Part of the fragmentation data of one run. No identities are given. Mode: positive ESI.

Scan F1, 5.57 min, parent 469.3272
    200.950 [381]
    204.913 [130]
    226.952 [367]
    254.947 [155]
    263.908 [144]
    283.174 [1000]
    284.187 [219]
    307.928 [169]
    331.921 [147]
    340.914 [166]
    371.920 [137]
    398.916 [151]
    404.861 [130]
    469.330 [935]

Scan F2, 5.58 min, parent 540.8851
    198.954 [240]
    200.952 [493]
    226.950 [672]
    242.927 [175]
    272.951 [143]
    288.909 [153]
    294.878 [136]
    327.203 [802]
    336.926 [1000]
    398.889 [156]
    404.915 [230]
    412.871 [140]
    472.847 [156]
    472.893 [237]

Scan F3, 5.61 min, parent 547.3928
    198.943 [54]
    225.052 [107]
    226.951 [103]
    243.942 [51]
    288.921 [91]
    305.141 [1000]
    305.171 [66]
    306.145 [270]
    323.150 [296]
    324.153 [123]
    336.806 [55]
    336.924 [69]
    387.983 [74]
    489.334 [51]

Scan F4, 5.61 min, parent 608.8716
    200.957 [562]
    216.938 [171]
    225.051 [151]
    226.950 [1000]
    288.923 [315]
    336.914 [147]
    336.932 [651]
    336.950 [151]
    348.891 [164]
    404.915 [466]
    418.870 [147]
    424.892 [209]
    495.276 [151]
    526.118 [168]

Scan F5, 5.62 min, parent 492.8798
    200.950 [126]
    220.934 [169]
    226.952 [354]
    283.176 [298]
    288.923 [1000]
    306.909 [126]
    309.851 [99]
    331.934 [158]
    340.890 [172]
    375.780 [121]
    377.167 [131]
    428.843 [99]
    466.002 [158]
    483.771 [96]

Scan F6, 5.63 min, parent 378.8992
    195.078 [258]
    195.121 [932]
    204.930 [242]
    208.886 [508]
    218.863 [250]
    236.874 [402]
    240.876 [341]
    242.925 [333]
    254.900 [364]
    296.930 [417]
    324.212 [242]
    331.173 [235]
    337.973 [1000]
    340.193 [341]

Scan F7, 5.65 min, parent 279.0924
    201.046 [279]
    201.060 [37]
    202.053 [49]
    203.010 [38]
    203.049 [34]
    203.070 [53]
    205.017 [31]
    211.024 [40]
    219.055 [327]
    219.097 [38]
    219.177 [32]
    221.931 [31]
    225.149 [33]
    279.093 [1000]

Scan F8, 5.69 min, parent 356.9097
    214.017 [156]
    220.938 [1000]
    220.953 [261]
    220.979 [156]
    247.249 [183]
    255.971 [248]
    265.180 [156]
    288.992 [170]
    299.116 [142]
    317.208 [197]
    331.217 [170]
    331.924 [271]
    338.353 [349]
    354.344 [142]

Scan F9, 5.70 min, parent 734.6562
    200.954 [115]
    216.924 [117]
    226.950 [551]
    242.924 [111]
    286.924 [105]
    288.918 [80]
    288.946 [91]
    329.238 [101]
    334.933 [69]
    362.925 [71]
    402.910 [68]
    488.858 [84]
    596.842 [71]
    734.656 [1000]

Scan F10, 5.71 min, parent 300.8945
    204.925 [207]
    207.942 [252]
    213.091 [225]
    222.966 [261]
    231.189 [270]
    234.970 [360]
    234.998 [252]
    237.884 [207]
    245.125 [1000]
    246.119 [207]
    248.244 [207]
    250.223 [234]
    257.106 [225]
    259.877 [225]

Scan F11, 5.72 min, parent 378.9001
    195.123 [447]
    226.891 [421]
    226.953 [474]
    232.857 [631]
    238.895 [430]
    242.002 [430]
    242.923 [667]
    249.913 [342]
    251.046 [1000]
    251.064 [342]
    252.955 [298]
    278.912 [316]
    337.975 [579]
    338.033 [316]

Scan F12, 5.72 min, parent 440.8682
    216.898 [198]
    221.095 [177]
    226.946 [234]
    236.979 [349]
    238.911 [208]
    239.147 [1000]
    240.144 [182]
    246.946 [208]
    260.891 [203]
    305.947 [318]
    309.978 [182]
    312.941 [214]
    323.099 [182]
    371.165 [344]

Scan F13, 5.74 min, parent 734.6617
    200.953 [24]
    224.944 [23]
    226.951 [236]
    226.983 [24]
    242.927 [33]
    256.964 [20]
    288.935 [24]
    304.898 [20]
    362.915 [20]
    378.896 [26]
    395.885 [20]
    427.921 [24]
    430.913 [26]
    734.664 [1000]

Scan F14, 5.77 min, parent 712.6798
    226.949 [411]
    281.305 [85]
    292.303 [391]
    293.285 [159]
    310.312 [927]
    310.336 [79]
    311.316 [180]
    311.328 [100]
    328.317 [104]
    676.666 [84]
    694.658 [130]
    694.682 [219]
    695.678 [122]
    712.683 [1000]

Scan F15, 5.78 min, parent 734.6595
    198.957 [31]
    198.989 [9]
    200.963 [13]
    226.952 [65]
    243.939 [13]
    272.944 [17]
    361.024 [10]
    362.931 [12]
    368.310 [14]
    424.894 [10]
    430.902 [12]
    441.973 [10]
    574.849 [10]
    734.665 [1000]

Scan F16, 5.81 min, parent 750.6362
    198.955 [230]
    226.951 [752]
    226.973 [180]
    242.922 [156]
    272.939 [119]
    284.898 [88]
    288.935 [122]
    294.885 [88]
    330.899 [101]
    417.882 [79]
    569.387 [86]
    618.849 [86]
    634.885 [83]
    750.639 [1000]

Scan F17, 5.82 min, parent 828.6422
    216.926 [63]
    226.952 [507]
    238.900 [69]
    288.930 [77]
    362.926 [64]
    372.931 [65]
    425.433 [63]
    430.901 [71]
    687.626 [1000]
    687.671 [188]
    687.690 [195]
    688.626 [559]
    689.632 [82]
    689.649 [87]

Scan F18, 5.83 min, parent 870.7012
    226.951 [563]
    228.956 [87]
    242.925 [86]
    256.971 [78]
    267.926 [134]
    284.958 [89]
    492.881 [86]
    608.468 [78]
    734.663 [391]
    734.688 [105]
    735.663 [305]
    735.697 [120]
    753.804 [94]
    870.701 [1000]

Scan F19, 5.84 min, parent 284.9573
    203.141 [971]
    216.922 [657]
    219.140 [885]
    226.891 [800]
    226.979 [685]
    240.087 [743]
    241.151 [1000]
    241.894 [800]
    244.900 [657]
    248.244 [628]
    250.938 [800]
    252.203 [885]
    265.250 [685]
    267.143 [828]

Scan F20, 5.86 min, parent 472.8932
    200.953 [1000]
    200.974 [408]
    209.887 [207]
    218.897 [201]
    225.057 [314]
    226.896 [254]
    226.942 [284]
    267.928 [396]
    270.977 [402]
    275.894 [308]
    284.808 [331]
    285.808 [308]
    288.914 [290]
    336.920 [668]

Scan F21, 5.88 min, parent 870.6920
    198.979 [16]
    216.918 [32]
    226.952 [169]
    267.920 [19]
    364.892 [21]
    398.834 [17]
    430.914 [20]
    498.895 [16]
    554.853 [22]
    608.471 [17]
    688.627 [21]
    734.661 [71]
    735.654 [29]
    870.695 [1000]

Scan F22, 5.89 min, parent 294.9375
    197.891 [198]
    222.116 [261]
    224.248 [270]
    225.055 [234]
    226.951 [1000]
    226.967 [694]
    233.190 [198]
    241.953 [225]
    241.982 [315]
    246.188 [216]
    251.950 [279]
    265.100 [198]
    268.988 [234]
    277.224 [216]

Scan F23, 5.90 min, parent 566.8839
    220.936 [109]
    225.051 [286]
    226.953 [1000]
    226.969 [212]
    281.913 [87]
    288.924 [105]
    294.927 [161]
    294.939 [202]
    306.894 [86]
    330.845 [76]
    362.924 [812]
    412.997 [86]
    430.915 [229]
    455.929 [82]

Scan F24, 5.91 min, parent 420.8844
    200.976 [147]
    206.997 [156]
    216.913 [182]
    216.924 [1000]
    226.950 [559]
    239.153 [420]
    284.998 [139]
    298.979 [139]
    299.087 [139]
    300.938 [151]
    301.959 [139]
    353.834 [247]
    355.013 [190]
    363.190 [177]

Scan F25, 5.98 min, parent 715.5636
    198.950 [123]
    200.948 [135]
    226.951 [656]
    242.926 [176]
    267.922 [141]
    283.267 [119]
    288.925 [121]
    303.224 [354]
    331.924 [143]
    367.906 [113]
    435.322 [1000]
    436.323 [340]
    713.550 [162]
    715.562 [994]

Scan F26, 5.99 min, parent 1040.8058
    216.924 [96]
    226.952 [533]
    242.925 [167]
    288.922 [55]
    336.922 [94]
    362.924 [101]
    603.514 [65]
    603.521 [91]
    682.866 [47]
    888.310 [52]
    900.817 [50]
    969.543 [53]
    1021.764 [45]
    1040.807 [1000]

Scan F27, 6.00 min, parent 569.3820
    200.950 [152]
    220.936 [150]
    226.952 [613]
    232.909 [228]
    282.967 [110]
    288.904 [118]
    300.902 [116]
    336.926 [108]
    362.920 [224]
    371.226 [552]
    372.227 [108]
    399.903 [112]
    430.902 [159]
    569.387 [1000]

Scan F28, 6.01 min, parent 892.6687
    198.955 [125]
    226.952 [1000]
    242.941 [96]
    281.905 [147]
    284.958 [84]
    288.923 [92]
    362.925 [129]
    465.225 [110]
    687.638 [213]
    709.594 [266]
    709.628 [137]
    833.611 [182]
    833.696 [96]
    892.671 [427]

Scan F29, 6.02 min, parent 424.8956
    203.082 [107]
    204.078 [118]
    216.918 [99]
    218.917 [144]
    220.933 [347]
    220.945 [225]
    220.949 [154]
    226.956 [95]
    239.147 [564]
    245.120 [866]
    247.118 [105]
    288.921 [1000]
    359.957 [116]
    365.151 [101]

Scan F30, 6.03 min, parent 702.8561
    198.959 [139]
    200.954 [76]
    220.934 [68]
    225.053 [79]
    226.952 [1000]
    242.920 [100]
    248.905 [67]
    281.906 [104]
    288.926 [101]
    296.876 [80]
    362.924 [67]
    430.898 [71]
    430.914 [262]
    498.906 [65]

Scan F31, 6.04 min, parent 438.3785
    200.960 [105]
    211.023 [147]
    226.952 [426]
    232.907 [250]
    239.107 [87]
    239.150 [1000]
    254.884 [84]
    254.898 [137]
    300.903 [92]
    301.208 [105]
    306.141 [311]
    324.824 [116]
    333.872 [126]
    371.156 [153]

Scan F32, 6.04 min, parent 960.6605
    198.959 [121]
    200.950 [143]
    226.953 [1000]
    226.976 [100]
    227.955 [132]
    242.930 [203]
    288.932 [93]
    294.947 [110]
    362.924 [100]
    430.913 [203]
    492.853 [102]
    833.594 [171]
    892.675 [121]
    960.673 [234]

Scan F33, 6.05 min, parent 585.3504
    226.949 [1000]
    226.972 [636]
    256.961 [189]
    256.997 [263]
    282.868 [253]
    284.956 [226]
    336.966 [240]
    359.953 [189]
    371.129 [323]
    382.911 [290]
    407.030 [189]
    470.994 [207]
    512.962 [258]
    585.348 [277]

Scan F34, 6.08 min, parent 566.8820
    198.956 [117]
    225.052 [157]
    226.954 [1000]
    226.981 [85]
    294.936 [114]
    302.923 [91]
    362.928 [322]
    370.902 [110]
    379.196 [84]
    430.852 [96]
    430.915 [237]
    430.948 [100]
    449.836 [109]
    520.906 [82]

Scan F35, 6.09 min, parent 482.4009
    226.947 [237]
    239.150 [130]
    250.914 [138]
    255.978 [102]
    272.987 [175]
    283.176 [1000]
    283.189 [376]
    283.201 [249]
    284.176 [206]
    288.923 [203]
    332.821 [102]
    344.862 [136]
    345.236 [130]
    465.386 [175]

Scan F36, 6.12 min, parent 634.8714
    226.954 [1000]
    270.952 [162]
    279.225 [136]
    294.938 [334]
    324.889 [115]
    336.930 [128]
    362.923 [705]
    379.898 [115]
    404.983 [125]
    430.905 [224]
    498.905 [183]
    502.919 [125]
    566.889 [115]
    591.897 [120]

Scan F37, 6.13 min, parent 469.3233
    194.930 [136]
    226.946 [133]
    232.906 [177]
    245.116 [384]
    262.925 [463]
    283.172 [688]
    284.182 [133]
    288.917 [150]
    294.886 [165]
    331.918 [236]
    332.957 [147]
    413.266 [165]
    453.335 [156]
    469.327 [1000]

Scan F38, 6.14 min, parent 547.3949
    198.954 [43]
    200.950 [50]
    211.022 [73]
    216.923 [45]
    226.952 [128]
    256.962 [43]
    288.927 [61]
    305.139 [1000]
    305.166 [182]
    306.141 [237]
    323.145 [158]
    323.158 [88]
    324.157 [79]
    430.901 [55]

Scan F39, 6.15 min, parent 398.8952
    194.928 [215]
    220.938 [226]
    226.947 [282]
    262.921 [1000]
    262.928 [831]
    263.943 [243]
    266.029 [232]
    270.960 [249]
    286.124 [192]
    296.287 [299]
    322.940 [288]
    327.018 [226]
    329.236 [311]
    382.954 [198]

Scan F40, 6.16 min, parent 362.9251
    195.127 [156]
    198.197 [173]
    200.932 [138]
    210.882 [151]
    218.870 [133]
    226.952 [1000]
    253.151 [142]
    268.215 [160]
    294.882 [280]
    294.934 [258]
    295.958 [142]
    327.323 [142]
    348.904 [142]
    360.319 [133]

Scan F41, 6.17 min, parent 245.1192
    200.986 [181]
    201.019 [165]
    203.077 [126]
    208.177 [220]
    213.077 [142]
    217.087 [205]
    221.125 [110]
    224.140 [94]
    226.182 [1000]
    227.175 [181]
    227.212 [173]
    228.171 [189]

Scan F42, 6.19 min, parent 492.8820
    200.954 [171]
    200.957 [248]
    204.955 [194]
    226.054 [117]
    226.950 [313]
    288.921 [1000]
    289.940 [136]
    296.967 [112]
    298.938 [117]
    356.910 [300]
    359.962 [117]
    422.856 [107]
    425.038 [109]
    465.999 [124]

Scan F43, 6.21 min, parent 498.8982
    198.959 [81]
    225.056 [207]
    226.951 [1000]
    226.985 [141]
    227.956 [66]
    264.912 [59]
    283.178 [104]
    288.928 [71]
    294.938 [125]
    294.961 [72]
    362.870 [82]
    362.923 [126]
    362.988 [99]
    398.015 [62]

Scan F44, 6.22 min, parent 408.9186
    195.120 [1000]
    195.136 [194]
    198.956 [194]
    205.050 [150]
    220.935 [211]
    226.952 [502]
    244.919 [137]
    249.913 [159]
    272.943 [577]
    343.135 [132]
    351.267 [150]
    368.925 [132]
    373.271 [141]
    407.352 [203]

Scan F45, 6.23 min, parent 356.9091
    205.199 [215]
    218.078 [156]
    220.937 [1000]
    220.960 [226]
    225.071 [183]
    228.111 [156]
    236.166 [156]
    252.872 [177]
    261.962 [172]
    288.921 [747]
    291.114 [156]
    304.229 [156]
    318.917 [156]
    339.346 [269]

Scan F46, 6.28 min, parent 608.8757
    200.951 [493]
    200.959 [564]
    216.920 [294]
    225.053 [275]
    226.954 [1000]
    267.099 [261]
    276.897 [365]
    288.923 [360]
    336.926 [493]
    404.911 [336]
    474.893 [256]
    499.043 [223]
    523.203 [223]
    566.930 [284]

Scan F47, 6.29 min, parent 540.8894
    200.953 [403]
    200.957 [429]
    226.953 [1000]
    247.029 [174]
    247.034 [242]
    288.928 [306]
    327.203 [339]
    335.028 [197]
    336.873 [168]
    336.925 [835]
    336.940 [264]
    348.935 [177]
    404.912 [177]
    431.981 [168]

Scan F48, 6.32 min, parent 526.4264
    198.953 [129]
    212.908 [104]
    223.920 [109]
    226.949 [630]
    226.968 [112]
    244.957 [129]
    255.902 [168]
    265.038 [134]
    327.202 [1000]
    328.208 [132]
    457.098 [104]
    464.806 [146]
    469.334 [151]
    523.595 [193]

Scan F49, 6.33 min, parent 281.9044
    201.041 [151]
    202.051 [243]
    203.062 [257]
    203.074 [422]
    203.152 [146]
    208.107 [165]
    219.054 [151]
    220.060 [286]
    225.048 [170]
    235.102 [151]
    250.175 [1000]
    280.090 [548]
    280.101 [626]
    280.138 [223]

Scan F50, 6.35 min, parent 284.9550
    199.148 [558]
    202.907 [442]
    216.925 [462]
    221.082 [519]
    226.972 [654]
    233.116 [442]
    242.952 [904]
    244.247 [423]
    245.126 [423]
    247.119 [519]
    251.175 [1000]
    255.219 [519]
    265.205 [615]
    283.166 [423]

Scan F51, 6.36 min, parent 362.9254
    200.854 [320]
    208.886 [477]
    217.112 [312]
    225.039 [320]
    225.059 [328]
    226.051 [508]
    226.900 [391]
    226.952 [1000]
    252.867 [258]
    266.885 [250]
    285.966 [234]
    297.105 [242]
    301.999 [242]
    317.290 [234]

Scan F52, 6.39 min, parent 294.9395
    203.071 [119]
    211.104 [119]
    220.099 [129]
    221.123 [119]
    225.053 [388]
    225.074 [114]
    226.940 [269]
    226.953 [1000]
    237.099 [184]
    249.224 [129]
    264.087 [134]
    265.155 [119]
    279.213 [114]
    293.090 [139]

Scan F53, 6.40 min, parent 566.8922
    208.928 [85]
    208.938 [67]
    225.052 [96]
    226.950 [1000]
    294.879 [79]
    309.272 [73]
    361.029 [133]
    362.037 [66]
    362.892 [99]
    362.923 [551]
    430.908 [219]
    430.930 [156]
    480.175 [72]
    498.898 [120]

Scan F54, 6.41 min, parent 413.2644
    203.191 [167]
    210.977 [214]
    226.955 [344]
    242.923 [298]
    252.933 [177]
    262.922 [237]
    269.945 [158]
    270.952 [223]
    278.893 [219]
    283.205 [167]
    309.190 [167]
    387.992 [219]
    411.203 [177]
    413.267 [1000]

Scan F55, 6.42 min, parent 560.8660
    194.945 [282]
    198.956 [222]
    220.926 [194]
    226.952 [1000]
    280.896 [226]
    288.918 [659]
    322.929 [282]
    327.016 [222]
    354.903 [187]
    356.914 [298]
    356.974 [187]
    357.174 [190]
    361.021 [214]
    376.894 [226]

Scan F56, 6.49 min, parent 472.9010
    200.954 [1000]
    226.951 [142]
    229.048 [129]
    245.082 [86]
    249.171 [99]
    258.966 [96]
    268.921 [104]
    270.971 [104]
    294.911 [112]
    304.961 [89]
    332.841 [89]
    336.936 [226]
    355.867 [142]
    407.024 [94]

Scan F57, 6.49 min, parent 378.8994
    195.119 [1000]
    204.079 [342]
    208.880 [715]
    218.864 [333]
    226.896 [301]
    226.953 [260]
    233.850 [285]
    250.087 [537]
    252.870 [342]
    252.950 [252]
    295.914 [268]
    295.927 [521]
    333.050 [455]
    337.985 [276]

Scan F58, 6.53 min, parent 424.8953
    203.070 [521]
    220.936 [474]
    220.950 [129]
    226.951 [285]
    229.156 [112]
    239.148 [501]
    240.150 [131]
    244.869 [94]
    245.117 [1000]
    246.117 [176]
    288.923 [995]
    288.943 [127]
    305.035 [238]
    331.916 [166]

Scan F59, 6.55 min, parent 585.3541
    198.957 [216]
    216.927 [428]
    225.050 [316]
    226.952 [1000]
    284.956 [225]
    288.924 [186]
    314.945 [190]
    336.926 [216]
    356.919 [234]
    371.224 [559]
    425.004 [199]
    568.453 [199]
    582.971 [208]
    585.350 [260]

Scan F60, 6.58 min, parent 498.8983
    225.051 [93]
    226.899 [53]
    226.952 [1000]
    232.902 [59]
    234.928 [58]
    283.180 [164]
    294.945 [65]
    322.955 [53]
    327.017 [59]
    361.030 [132]
    362.865 [92]
    362.929 [120]
    384.916 [57]
    430.844 [59]

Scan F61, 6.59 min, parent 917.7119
    198.956 [76]
    226.953 [521]
    242.929 [100]
    246.944 [58]
    263.226 [54]
    300.919 [40]
    319.226 [69]
    362.935 [39]
    430.914 [73]
    599.492 [69]
    637.492 [41]
    802.865 [44]
    879.724 [91]
    917.723 [1000]

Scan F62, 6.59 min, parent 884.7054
    198.951 [98]
    198.963 [148]
    225.055 [141]
    226.951 [1000]
    226.971 [103]
    227.952 [151]
    242.928 [191]
    294.923 [134]
    362.926 [108]
    378.921 [105]
    525.929 [112]
    566.899 [96]
    838.818 [105]
    884.703 [443]

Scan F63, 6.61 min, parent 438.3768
    195.120 [170]
    226.947 [159]
    232.907 [341]
    236.981 [103]
    239.149 [1000]
    240.154 [124]
    300.888 [120]
    304.891 [109]
    304.966 [177]
    306.147 [140]
    324.830 [103]
    340.955 [100]
    370.983 [116]
    371.048 [96]

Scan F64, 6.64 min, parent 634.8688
    198.952 [180]
    198.966 [180]
    200.949 [152]
    226.950 [1000]
    242.925 [135]
    256.967 [129]
    288.922 [208]
    294.936 [371]
    362.927 [683]
    385.925 [138]
    405.963 [141]
    430.917 [343]
    450.898 [146]
    498.835 [174]

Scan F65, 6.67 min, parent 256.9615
    198.988 [1000]
    199.114 [606]
    206.147 [1000]
    209.092 [727]
    210.125 [879]
    213.124 [758]
    215.064 [818]
    215.147 [970]
    223.208 [546]
    224.158 [667]
    238.227 [576]
    238.983 [727]
    240.090 [788]
    255.168 [515]

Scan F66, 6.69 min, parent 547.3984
    211.024 [117]
    226.951 [276]
    294.967 [67]
    305.140 [1000]
    305.198 [63]
    306.139 [360]
    306.993 [79]
    323.146 [360]
    324.149 [85]
    344.942 [71]
    368.881 [74]
    381.800 [81]
    398.827 [91]
    471.801 [82]

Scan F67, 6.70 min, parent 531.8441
    194.936 [388]
    200.952 [388]
    220.934 [271]
    226.942 [859]
    226.951 [1000]
    258.965 [276]
    262.924 [412]
    273.141 [235]
    329.211 [259]
    446.393 [247]
    465.221 [247]
    465.226 [429]
    465.233 [294]
    471.793 [312]

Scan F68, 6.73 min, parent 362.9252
    197.190 [252]
    202.062 [205]
    224.890 [199]
    225.052 [318]
    225.876 [219]
    226.949 [1000]
    249.889 [199]
    281.246 [205]
    290.055 [205]
    294.878 [477]
    298.048 [212]
    303.130 [212]
    307.932 [391]
    326.960 [212]

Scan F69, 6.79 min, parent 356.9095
    220.937 [1000]
    225.051 [183]
    225.085 [207]
    225.103 [207]
    248.147 [183]
    282.294 [183]
    288.921 [976]
    288.946 [262]
    290.892 [195]
    322.918 [207]
    326.988 [195]
    338.340 [646]
    339.340 [213]
    355.304 [213]

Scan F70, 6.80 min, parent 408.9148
    195.124 [1000]
    204.963 [153]
    216.923 [201]
    221.191 [102]
    225.053 [240]
    226.951 [192]
    272.062 [160]
    272.951 [335]
    287.225 [102]
    293.024 [102]
    297.087 [99]
    336.872 [163]
    352.252 [121]
    383.269 [109]

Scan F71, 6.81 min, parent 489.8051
    200.953 [250]
    216.917 [212]
    217.049 [264]
    218.921 [264]
    226.940 [198]
    226.954 [1000]
    239.149 [184]
    288.915 [264]
    288.943 [297]
    290.875 [226]
    302.965 [189]
    336.926 [226]
    408.861 [189]
    461.917 [250]

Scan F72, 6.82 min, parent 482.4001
    225.049 [209]
    226.949 [743]
    227.081 [189]
    232.911 [233]
    269.244 [272]
    278.892 [354]
    278.959 [272]
    283.176 [1000]
    286.938 [437]
    300.904 [311]
    326.230 [170]
    326.897 [180]
    364.937 [189]
    426.137 [214]

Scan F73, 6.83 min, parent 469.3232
    200.951 [620]
    200.961 [251]
    226.955 [613]
    237.014 [215]
    245.111 [294]
    245.122 [276]
    262.922 [325]
    283.176 [834]
    288.923 [313]
    305.021 [288]
    330.909 [417]
    333.927 [245]
    454.797 [227]
    469.328 [1000]

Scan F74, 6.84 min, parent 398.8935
    194.935 [227]
    209.110 [121]
    226.948 [176]
    227.106 [110]
    249.899 [114]
    262.925 [1000]
    262.949 [128]
    287.204 [117]
    296.306 [121]
    305.001 [110]
    313.053 [121]
    321.673 [135]
    328.947 [165]
    329.244 [286]

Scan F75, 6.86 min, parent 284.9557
    203.104 [666]
    205.013 [694]
    205.072 [972]
    226.067 [639]
    231.946 [666]
    233.188 [778]
    243.210 [666]
    250.955 [778]
    251.205 [1000]
    255.975 [889]
    267.208 [722]
    268.132 [639]
    270.242 [778]
    283.138 [833]

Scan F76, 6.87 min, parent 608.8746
    200.952 [944]
    216.925 [141]
    226.949 [1000]
    226.983 [166]
    238.921 [150]
    241.996 [125]
    278.918 [156]
    288.926 [303]
    336.929 [878]
    355.064 [150]
    357.147 [162]
    404.864 [131]
    517.953 [128]
    548.836 [125]

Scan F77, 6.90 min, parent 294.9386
    202.038 [142]
    210.071 [133]
    217.997 [133]
    221.118 [128]
    221.152 [118]
    226.060 [137]
    226.953 [1000]
    227.044 [123]
    228.981 [118]
    239.081 [133]
    263.212 [128]
    277.209 [142]
    280.107 [123]
    293.105 [142]

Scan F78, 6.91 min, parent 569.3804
    200.943 [86]
    216.921 [116]
    225.053 [126]
    226.951 [1000]
    232.908 [128]
    270.962 [176]
    288.922 [179]
    296.871 [86]
    318.881 [91]
    336.806 [91]
    362.927 [352]
    371.224 [264]
    430.914 [153]
    569.381 [743]

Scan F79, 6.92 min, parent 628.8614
    198.956 [234]
    200.950 [119]
    225.054 [147]
    226.951 [1000]
    230.967 [113]
    288.922 [477]
    298.904 [138]
    356.929 [155]
    424.903 [271]
    434.838 [181]
    496.844 [153]
    560.845 [127]
    569.365 [155]
    569.384 [181]

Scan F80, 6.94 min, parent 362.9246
    198.954 [72]
    199.165 [68]
    224.899 [68]
    225.050 [117]
    226.954 [1000]
    226.975 [93]
    234.921 [103]
    240.895 [68]
    244.905 [68]
    277.977 [61]
    294.866 [112]
    295.961 [68]
    302.960 [68]
    323.970 [100]

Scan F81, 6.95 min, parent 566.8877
    225.053 [219]
    226.950 [1000]
    227.054 [61]
    256.936 [82]
    294.938 [212]
    306.852 [70]
    352.903 [68]
    361.032 [146]
    362.925 [617]
    371.229 [120]
    394.923 [61]
    430.917 [294]
    452.893 [78]
    467.806 [65]

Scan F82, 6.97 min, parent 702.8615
    198.958 [201]
    226.952 [1000]
    226.978 [146]
    322.838 [97]
    352.954 [124]
    362.930 [477]
    430.912 [656]
    430.918 [539]
    430.952 [117]
    431.911 [99]
    498.894 [106]
    498.910 [115]
    566.882 [298]
    634.879 [150]

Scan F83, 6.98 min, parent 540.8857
    198.874 [136]
    200.953 [823]
    220.945 [166]
    226.948 [891]
    232.900 [158]
    248.973 [143]
    275.920 [234]
    327.204 [1000]
    335.888 [143]
    336.800 [174]
    336.925 [823]
    404.916 [204]
    467.873 [143]
    474.707 [132]

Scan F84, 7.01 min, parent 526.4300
    226.951 [1000]
    226.966 [368]
    275.894 [434]
    278.964 [275]
    327.204 [901]
    327.230 [385]
    328.206 [445]
    388.876 [247]
    392.916 [231]
    411.977 [297]
    469.335 [286]
    506.855 [236]
    523.594 [291]
    526.437 [357]

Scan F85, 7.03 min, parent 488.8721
    200.953 [504]
    216.923 [688]
    226.951 [1000]
    256.966 [440]
    273.946 [288]
    284.957 [384]
    288.919 [312]
    323.967 [344]
    334.966 [312]
    350.910 [544]
    395.013 [312]
    410.771 [320]
    418.903 [344]
    439.057 [520]

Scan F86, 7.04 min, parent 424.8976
    203.075 [186]
    220.930 [384]
    220.954 [169]
    226.952 [273]
    239.148 [603]
    240.149 [158]
    245.117 [1000]
    246.113 [153]
    246.133 [128]
    288.923 [608]
    289.926 [90]
    312.962 [111]
    331.923 [217]
    423.337 [89]

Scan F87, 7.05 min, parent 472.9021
    200.951 [1000]
    200.974 [135]
    220.938 [195]
    226.955 [294]
    244.994 [99]
    250.887 [138]
    268.899 [115]
    294.916 [122]
    294.951 [112]
    336.942 [120]
    407.027 [164]
    413.257 [115]
    413.271 [125]
    470.345 [169]

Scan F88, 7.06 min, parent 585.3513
    200.952 [221]
    225.048 [128]
    226.953 [1000]
    232.987 [135]
    242.920 [198]
    246.943 [185]
    256.961 [120]
    356.910 [130]
    362.931 [193]
    371.225 [193]
    372.234 [168]
    382.916 [160]
    475.844 [118]
    585.346 [356]

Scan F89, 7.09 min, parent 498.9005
    216.922 [54]
    225.054 [116]
    226.952 [1000]
    226.980 [71]
    226.994 [107]
    227.040 [48]
    246.945 [46]
    280.930 [61]
    283.176 [131]
    294.940 [87]
    361.025 [75]
    361.044 [43]
    362.869 [94]
    362.924 [224]

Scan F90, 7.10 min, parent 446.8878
    197.131 [250]
    199.114 [243]
    202.962 [209]
    204.999 [216]
    226.952 [1000]
    241.014 [392]
    242.916 [263]
    279.024 [257]
    294.937 [331]
    300.965 [223]
    320.918 [351]
    376.900 [473]
    381.102 [236]
    417.019 [331]

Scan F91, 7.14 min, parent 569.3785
    200.954 [106]
    226.952 [1000]
    226.979 [122]
    232.908 [117]
    242.925 [144]
    267.102 [156]
    288.928 [201]
    308.932 [117]
    362.864 [140]
    362.933 [280]
    371.224 [499]
    376.920 [156]
    425.000 [108]
    569.372 [783]
